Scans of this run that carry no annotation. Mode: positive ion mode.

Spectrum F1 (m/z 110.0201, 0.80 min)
87.0058:80 96.0054:29 97.0307:36 99.0135:100 102.0322:38 103.8494:27

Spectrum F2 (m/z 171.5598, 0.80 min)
111.0106:77 113.9655:79 114.0557:59 125.0647:86 147.0547:88 151.0470:100 152.0798:82 153.1063:79 160.0541:71 161.0486:77 161.0662:88 167.9450:62 169.0546:71 169.9709:50

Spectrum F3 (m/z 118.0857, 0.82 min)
101.0566:14 118.0877:100

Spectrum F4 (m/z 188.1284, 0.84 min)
98.0595:39 111.0797:40 123.0916:41 124.9735:39 127.0399:39 132.1016:37 134.9616:26 136.9666:36 143.1194:43 143.8611:15 152.9488:30 170.1108:21 188.1300:100

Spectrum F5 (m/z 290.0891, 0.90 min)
142.0309:42 153.0963:47 188.0214:55 225.1157:46 232.0917:45 244.0860:50 255.2091:43 262.0914:100 272.1610:40 273.9118:41 280.1034:62 283.8710:42 288.1677:50 290.0923:42

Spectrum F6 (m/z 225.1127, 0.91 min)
107.0810:20 113.9707:28 142.0166:33 159.9666:32 160.0232:23 163.0983:27 169.0105:25 170.1133:24 191.0043:24 208.1140:33 209.1334:23 210.1091:26 225.1109:100

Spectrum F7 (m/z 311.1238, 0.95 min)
95.0881:43 147.0568:29 160.0860:29 165.0512:44 166.0565:35 198.0240:29 229.9493:29 236.0423:43 248.0915:27 263.9493:34 291.1008:31 294.0966:27 295.1885:29 311.1273:100

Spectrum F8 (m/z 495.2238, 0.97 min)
132.0787:38 160.0660:41 206.1400:44 232.0827:34 244.0878:53 260.0176:33 262.0962:100 301.0823:49 333.0110:48 344.1354:38 392.1181:38 449.2126:70 450.2209:51 457.1897:36

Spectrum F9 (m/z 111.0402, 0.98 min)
79.0170:100 96.0112:90 98.0713:54 99.0145:83

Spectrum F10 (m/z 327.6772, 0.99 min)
95.0145:43 122.0989:36 167.1035:47 188.1292:47 206.1371:82 207.1434:41 224.9219:63 225.1105:100 244.0969:44 255.1679:42 267.2704:36 280.1089:43 285.2729:53 310.2262:56

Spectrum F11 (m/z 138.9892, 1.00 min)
84.9615:20 102.9716:100 116.9655:14 120.9943:25 121.0333:19

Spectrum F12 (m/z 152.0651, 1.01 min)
78.8898:100 89.0574:70 95.0494:58 106.9935:68 122.8954:91 135.9518:70 141.0624:68 150.0956:27

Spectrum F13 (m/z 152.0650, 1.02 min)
76.0761:100 95.0494:43 107.0871:63 135.1047:68 152.0649:80

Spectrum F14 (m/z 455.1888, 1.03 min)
110.0720:41 140.0736:41 190.0686:43 206.1400:91 220.0412:48 266.0789:43 268.0691:53 269.0608:55 282.0386:42 340.1739:43 435.2242:58 436.2292:46 446.9652:43 455.1849:100

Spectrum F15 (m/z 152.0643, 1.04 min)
95.0493:65 110.0699:72 113.0282:43 123.0540:65 134.9661:78 150.0614:100 152.0673:87

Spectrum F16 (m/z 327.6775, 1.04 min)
85.0989:16 116.0749:10 165.0616:15 175.0200:11 188.1270:11 207.0485:15 224.0550:11 225.1141:100 226.1219:18 232.0856:11 309.0856:14 310.1385:11 315.7759:20 326.0245:12

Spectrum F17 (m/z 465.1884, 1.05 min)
150.0273:54 197.9961:44 203.9877:41 206.1399:47 228.1232:39 260.0601:44 277.0668:45 308.1008:59 335.1291:100 344.1009:45 357.2564:39 384.3077:57 390.1246:42 417.1884:46

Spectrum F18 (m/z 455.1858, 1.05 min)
220.0382:27 228.1142:34 250.0590:24 251.1041:26 251.1602:25 260.0815:24 268.0648:40 277.0959:28 305.1663:28 321.1219:28 325.1226:25 327.1322:22 436.2257:24 455.1909:100

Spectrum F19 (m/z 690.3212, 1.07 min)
244.0902:70 245.0730:36 267.0688:40 280.0987:56 356.1037:44 392.1494:54 449.2178:92 485.1893:100 486.1517:46 486.1968:66 487.1864:46 488.1731:41 545.0768:41 627.2065:49

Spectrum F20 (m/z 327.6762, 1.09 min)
107.0624:23 111.0817:21 175.1437:19 183.0795:26 191.1774:21 206.1389:60 216.1075:24 225.1120:100 226.1122:28 262.1008:20 280.1022:22 289.9286:21 310.1036:22 327.6793:22

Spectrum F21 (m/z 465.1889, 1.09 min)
226.0114:38 230.0478:65 243.0513:36 258.0626:34 259.1463:35 268.9108:34 278.0697:35 278.1128:49 334.1292:34 335.1299:40 363.0020:36 372.1223:42 463.2070:39 465.1830:100

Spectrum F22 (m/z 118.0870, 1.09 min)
107.5196:13 118.0857:100

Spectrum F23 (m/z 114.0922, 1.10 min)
96.9621:24 97.0267:33 114.0933:100

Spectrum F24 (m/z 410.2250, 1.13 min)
112.9690:9 159.0865:9 167.0340:12 188.0712:18 188.1281:25 194.2350:16 206.1385:100 207.1429:9 217.9817:13 260.0494:10 352.1010:9 366.1219:12 394.2543:11 406.1409:10

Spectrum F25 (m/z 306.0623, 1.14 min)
107.0727:40 142.0189:43 169.9939:45 188.1358:47 190.0109:39 201.0399:36 220.0146:53 221.0005:55 230.0467:45 260.0593:100 266.9095:36 278.0713:56 290.0367:41 290.0903:38

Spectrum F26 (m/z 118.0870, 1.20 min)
118.0624:13 118.0859:100 118.1898:11

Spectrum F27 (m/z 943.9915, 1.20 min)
223.1038:16 229.7444:13 331.0330:13 469.7415:15 531.1183:14 742.3307:15 793.2155:15 798.9984:29 801.9175:17 808.1219:20 839.6351:14 844.4750:15 917.6886:21 943.9904:100

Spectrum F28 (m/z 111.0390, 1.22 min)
87.0057:65 97.0277:60 98.9077:22 99.0134:100 105.0092:41 111.0398:30

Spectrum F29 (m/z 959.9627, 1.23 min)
363.2064:33 693.5148:44 705.0378:25 706.0834:26 709.1029:26 720.1885:35 744.0975:25 760.2300:23 782.7300:35 843.9782:36 886.6996:23 929.0997:33 940.0632:25 959.9630:100

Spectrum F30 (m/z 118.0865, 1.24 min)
87.2228:26 118.0873:100

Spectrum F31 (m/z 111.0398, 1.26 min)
87.0036:100 88.0229:93 93.0731:35

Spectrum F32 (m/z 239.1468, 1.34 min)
105.0337:49 133.0845:100 136.9642:46 176.1580:36 191.1665:40 203.0859:18 218.1228:16 221.0746:45 232.9769:30

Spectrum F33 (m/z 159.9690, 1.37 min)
84.9578:45 97.9709:100 97.9905:50 98.9710:44 136.9455:43 141.0942:40 141.9597:40 148.9723:28 159.9680:72

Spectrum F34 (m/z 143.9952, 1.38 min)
84.9633:71 97.0286:100 97.0658:72 111.0377:95 125.0578:71 125.0978:95 125.9799:44

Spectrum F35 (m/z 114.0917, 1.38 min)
102.5306:35 114.0915:100

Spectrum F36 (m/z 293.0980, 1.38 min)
160.0608:100 172.0633:89 250.0116:85

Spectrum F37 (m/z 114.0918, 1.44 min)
97.2521:6 97.2677:7 100.6652:12 114.0929:100

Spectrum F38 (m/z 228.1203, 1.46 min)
83.0864:40 118.0926:28 118.1121:19 149.0562:31 153.1159:34 155.1199:43 170.9258:26 183.1123:100 187.0114:51 207.0657:56 209.1506:58 211.0973:40 225.9964:26 228.1173:30

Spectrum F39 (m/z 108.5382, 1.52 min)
97.5168:53 98.5138:100

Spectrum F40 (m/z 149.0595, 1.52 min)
132.0056:46 149.0590:100

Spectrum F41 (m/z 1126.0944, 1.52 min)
188.0672:44 205.0976:100 206.1012:24 251.1319:21 548.0466:28 601.2826:21 740.0199:21 922.0138:53 940.4108:20 943.9927:19 944.9947:22 947.5080:28 996.8557:21 1016.3636:23

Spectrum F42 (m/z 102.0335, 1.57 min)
88.0229:41 95.9936:43 97.0286:100

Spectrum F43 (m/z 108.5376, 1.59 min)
89.5082:53 96.0072:35 98.3648:32 98.5122:100

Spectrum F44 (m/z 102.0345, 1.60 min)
79.0151:47 84.9577:39 88.0238:100 90.0185:47 97.0284:51

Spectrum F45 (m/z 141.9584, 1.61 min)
97.0674:94 114.9724:79 125.0911:100

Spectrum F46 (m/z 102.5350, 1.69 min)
79.0151:50 80.1892:36 88.0222:100 99.5317:45

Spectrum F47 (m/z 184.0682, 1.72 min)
112.9541:7 113.9653:20 130.0236:21 138.0457:21 141.9601:64 143.9944:25 147.9476:17 159.9697:100 161.0507:23 166.0539:15 166.9799:20

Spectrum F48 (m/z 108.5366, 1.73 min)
87.0038:36 95.7132:4 97.5148:18 98.5137:100

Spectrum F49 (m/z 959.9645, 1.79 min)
233.0770:100 283.9748:28 496.9543:59 594.5064:92 660.0056:56 785.0288:47 802.1202:22 834.5220:9 943.2476:50 958.0167:62

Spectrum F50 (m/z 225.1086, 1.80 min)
113.9664:33 133.0629:48 139.9842:25 150.9613:49 159.9714:38 177.9594:34 182.0266:43 182.9880:37 191.1004:32 201.0033:12 225.1111:100

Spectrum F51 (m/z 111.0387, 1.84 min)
87.0048:69 88.0223:65 96.0080:69 99.0125:100 102.0300:65

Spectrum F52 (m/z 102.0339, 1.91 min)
88.0243:100 97.0287:42 99.5315:59

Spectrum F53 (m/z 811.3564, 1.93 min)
188.0704:53 228.1202:45 240.1066:39 388.8653:39 433.0006:27 499.1682:45 509.2654:30 526.9391:41 537.2752:24 558.8264:38 589.8624:43 702.7595:30 794.3414:26 811.3512:100

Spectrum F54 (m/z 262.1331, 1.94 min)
99.1174:66 101.0604:92 120.0776:61 124.0838:43 136.0746:66 141.0966:34 150.0662:85 189.1297:100 200.1559:82 206.0571:82 209.1190:82 227.1364:69 245.1788:66 262.1321:64

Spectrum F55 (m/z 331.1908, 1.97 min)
114.9767:21 136.0792:19 149.0596:100 150.0906:17 152.1041:14 243.0977:21 244.1558:13 253.1174:24 269.0934:21 275.0678:17 315.1156:14 329.1657:13 329.2288:21 331.1951:17

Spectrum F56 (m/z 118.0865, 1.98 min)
116.9805:40 118.0858:100

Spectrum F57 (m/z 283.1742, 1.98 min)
82.9433:28 125.0979:37 133.0835:26 151.0712:26 177.1303:40 178.1185:37 203.0915:43 203.1822:32 205.1222:25 211.9891:30 223.0962:22 242.1656:22 271.0437:33 283.1707:100

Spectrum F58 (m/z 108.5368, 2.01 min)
97.7938:15 98.5132:100 99.4263:8 99.5334:38 105.0113:51

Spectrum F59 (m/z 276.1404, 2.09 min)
95.0843:49 116.0321:45 129.0644:38 162.0385:100 175.1042:48 196.1320:42 215.0101:42 230.1032:46 232.1553:53 233.9854:34 237.0698:48 257.1460:58 257.2411:38 260.0560:36

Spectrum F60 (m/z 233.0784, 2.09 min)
87.0447:30 115.1174:36 131.9759:15 173.0584:31 173.1290:21 178.0576:34 179.1043:21 196.9737:13 197.1188:25 199.0914:25 210.9600:17 215.0917:28 217.1140:32 233.0762:100

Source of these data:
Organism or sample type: Homo sapiens
Acquired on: maXis
Method: C18 positive ESI, maXis Q-TOF
Treatment: common beauty products applied
Material: skin swab, Face
Clinical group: healthy
Time: week 5.5
Study: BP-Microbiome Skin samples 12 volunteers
